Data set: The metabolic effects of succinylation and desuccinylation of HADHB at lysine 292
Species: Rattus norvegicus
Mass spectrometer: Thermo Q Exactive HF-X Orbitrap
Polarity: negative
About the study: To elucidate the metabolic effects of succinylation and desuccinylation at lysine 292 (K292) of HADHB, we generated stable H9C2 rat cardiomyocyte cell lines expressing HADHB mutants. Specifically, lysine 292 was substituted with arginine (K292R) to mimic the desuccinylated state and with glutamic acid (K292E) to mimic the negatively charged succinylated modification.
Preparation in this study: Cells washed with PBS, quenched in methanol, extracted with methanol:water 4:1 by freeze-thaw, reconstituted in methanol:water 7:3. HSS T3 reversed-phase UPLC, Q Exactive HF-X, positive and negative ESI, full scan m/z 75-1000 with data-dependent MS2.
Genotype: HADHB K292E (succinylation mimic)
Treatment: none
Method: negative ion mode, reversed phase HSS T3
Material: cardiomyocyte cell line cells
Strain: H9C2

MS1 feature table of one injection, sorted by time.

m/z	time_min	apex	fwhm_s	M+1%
134.035	8.61	2.7e6	4	-
109.040	8.61	2.7e6	3	-
105.045	8.61	1.4e6	3	-
106.047	8.61	1.3e6	8	-
148.051	8.61	1.3e6	3	-
161.083	8.61	1.2e6	4	-
146.071	8.61	1.2e6	12	-
104.025	8.61	1.1e6	3	-
212.094	8.61	1.1e6	9	-
149.046	8.61	9.8e5	2	-
175.061	8.61	8.8e5	8	-
120.019	8.61	8.5e5	3	-
185.082	8.61	8.1e5	15	-
150.030	8.61	7.0e5	3	-
233.153	8.61	6.8e5	15	-
96.008	8.61	6.4e5	4	-
95.024	8.61	6.2e5	11	-
188.057	8.61	5.9e5	10	-
82.029	8.61	5.5e5	12	-
110.035	8.61	5.3e5	12	-
160.051	8.61	5.1e5	8	-
162.067	8.61	4.8e5	3	-
214.073	8.61	4.6e5	8	-
97.040	8.61	4.4e5	9	-
82.040	8.61	4.4e5	14	-
112.051	8.61	4.3e5	5	-
99.019	8.61	4.1e5	11	-
189.040	8.61	3.8e5	7	-
138.066	8.61	3.7e5	2	-
147.084	8.62	5.6e5	8	-
299.241	8.62	4.9e5	5	-
188.951	8.62	4.3e5	15	-
339.289	8.64	9.2e5	5	-
423.383	8.64	7.6e5	5	-
689.118	8.64	5.5e5	19	-
367.321	8.65	2.6e6	5	25
764.519	8.65	9.1e5	8	-
135.894	8.65	4.8e5	8	-
134.894	8.66	4.0e6	7	-
383.190	8.66	2.0e6	4	-
136.891	8.66	1.4e6	6	-
375.035	8.66	8.3e5	12	-
282.018	8.66	8.0e5	7	-
309.244	8.66	7.4e5	5	-
760.518	8.66	6.9e5	4	-
146.996	8.66	6.4e5	5	-
486.431	8.66	3.9e5	7	-
283.293	8.68	3.9e6	8	-
96.959	8.68	3.4e6	5	-
790.536	8.68	6.4e5	4	-
230.986	8.68	5.4e5	9	-
574.452	8.68	5.1e5	6	-
795.150	8.68	3.9e5	7	-
283.311	8.69	1.5e6	6	-
348.300	8.69	1.4e6	4	-
384.259	8.69	7.1e5	10	-
194.988	8.69	4.2e5	29	-
574.496	8.70	1.7e6	5	-
314.251	8.71	1.1e6	6	-
287.993	8.73	5.3e6	2	-
367.358	8.73	4.2e6	3	-
745.501	8.73	4.0e6	7	-
295.263	8.73	3.1e6	3	-
84.008	8.73	3.0e6	8	-
379.321	8.73	2.9e6	2	-
343.285	8.73	2.9e6	8	-
299.024	8.73	2.8e6	4	-
771.515	8.73	2.8e6	10	-
311.295	8.73	2.4e6	4	-
297.278	8.73	2.2e6	4	-
401.327	8.73	2.2e6	4	-
371.064	8.73	2.1e6	2	-
821.532	8.73	2.0e6	8	43
793.503	8.73	1.8e6	9	-
446.331	8.73	1.6e6	9	-
225.024	8.73	1.6e6	3	-
797.526	8.73	1.5e6	4	-
796.523	8.73	1.3e6	5	-
339.326	8.73	1.2e6	3	-
769.502	8.73	1.1e6	8	-
115.003	8.73	1.0e6	8	-
474.285	8.73	9.0e5	8	-
481.266	8.73	8.0e5	8	-
774.545	8.74	5.3e6	6	42
127.000	8.74	5.1e6	3	-
772.524	8.74	5.0e6	5	49
697.358	8.74	3.9e6	3	-
724.529	8.74	3.8e6	5	37
132.866	8.74	3.6e6	10	-
720.496	8.74	3.4e6	6	55
736.527	8.74	1.8e6	7	-
701.538	8.74	1.6e6	6	-
738.515	8.74	1.3e6	7	-
768.553	8.74	1.2e6	5	-
734.513	8.74	1.0e6	4	-
230.979	8.75	4.8e6	5	-
134.864	8.75	4.0e6	9	-
317.976	8.75	3.8e6	3	-
500.276	8.75	3.6e6	5	-
857.520	8.75	3.2e6	4	-
318.974	8.75	2.1e6	3	-
313.982	8.75	2.0e6	2	-
698.516	8.75	1.5e6	7	-
306.075	8.75	1.4e6	10	-
188.984	8.75	1.2e6	4	-
861.550	8.75	1.2e6	4	-
95.024	8.75	8.4e5	10	-
311.167	8.76	4.9e6	4	21
210.928	8.76	4.7e6	29	-
412.931	8.76	3.8e6	3	-
78.958	8.76	3.5e6	3	-
868.610	8.76	3.5e6	4	43
582.374	8.76	3.1e6	5	36
411.938	8.76	3.0e6	2	-
742.540	8.76	2.8e6	7	50
804.572	8.76	2.5e6	5	54
700.530	8.76	1.9e6	8	-
212.927	8.76	1.6e6	12	-
777.561	8.76	1.6e6	6	-
211.928	8.76	1.6e6	3	-
866.592	8.76	1.3e6	4	-
297.152	8.76	1.2e6	4	-
136.862	8.76	1.2e6	11	-
207.933	8.76	1.2e6	5	-
744.552	8.76	1.1e6	7	-
714.512	8.76	1.1e6	6	-
206.935	8.76	1.1e6	4	-
830.593	8.76	9.9e5	4	62
380.321	8.76	9.3e5	11	-
293.178	8.76	8.7e5	5	-
390.268	8.76	8.5e5	6	-
146.045	8.76	8.4e5	15	-
763.522	8.76	7.2e5	4	-
384.891	8.76	6.0e5	4	-
554.347	8.76	5.0e5	4	-
80.279	8.76	4.6e5	8	-
764.528	8.78	3.9e6	6	-
716.526	8.78	3.2e6	5	33
842.596	8.78	2.9e6	5	-
243.061	8.78	2.2e6	17	-
687.547	8.78	2.1e6	6	51
788.534	8.78	2.1e6	4	-
765.540	8.78	2.0e6	4	-
297.242	8.78	2.0e6	16	-
778.563	8.78	2.0e6	5	-
389.290	8.78	1.9e6	15	-
767.548	8.78	1.8e6	8	-
840.576	8.78	1.8e6	4	62
240.969	8.78	1.7e6	7	-
752.556	8.78	1.6e6	5	-
417.321	8.78	1.6e6	8	32
737.537	8.78	1.4e6	10	-
740.522	8.78	1.2e6	5	-
834.525	8.78	1.2e6	4	-
461.368	8.78	1.1e6	6	-
726.543	8.78	1.0e6	7	-
379.314	8.78	1.0e6	13	-
787.597	8.78	8.2e5	3	-
267.233	8.78	4.9e5	32	-
202.965	8.78	4.3e5	5	-
269.249	8.79	3.8e6	13	-
766.533	8.79	3.4e6	8	67
789.608	8.79	2.5e6	7	-
85.003	8.79	5.7e5	17	-
271.228	8.79	4.9e5	18	-
146.996	8.79	4.3e5	4	-
114.055	8.80	4.4e6	27	-
118.050	8.80	2.6e6	28	-
183.004	8.80	2.6e6	26	-
151.025	8.80	1.7e6	19	-
282.252	8.80	1.3e6	17	-
192.880	8.80	8.3e5	5	-
132.029	8.80	5.6e5	7	-
145.086	8.80	4.6e5	6	-
220.919	8.80	3.8e5	5	-
244.964	8.81	7.1e5	6	-
242.176	8.81	7.0e5	8	-
144.029	8.81	5.7e5	22	-
97.040	8.81	3.8e5	6	-
346.055	8.83	1.7e6	21	-
88.003	8.83	1.5e6	20	-
194.877	8.83	8.5e5	5	-
242.966	8.83	7.4e5	7	-
196.875	8.83	7.3e5	5	-
258.987	8.83	5.6e5	18	-
362.051	8.83	4.6e5	8	-
213.149	8.83	3.8e5	5	-
186.882	8.84	2.5e6	28	-
94.980	8.84	1.7e6	7	-
192.957	8.84	1.4e6	17	-
323.027	8.84	9.6e5	7	-
188.881	8.84	6.2e5	20	-
103.002	8.84	5.9e5	10	-
138.979	8.84	4.3e5	5	-
170.045	8.84	4.3e5	6	-
154.050	8.84	4.1e5	26	-
182.890	8.84	4.1e5	12	-
799.536	8.84	4.1e5	7	-
184.885	8.85	4.0e6	28	-
164.071	8.85	1.5e6	23	-
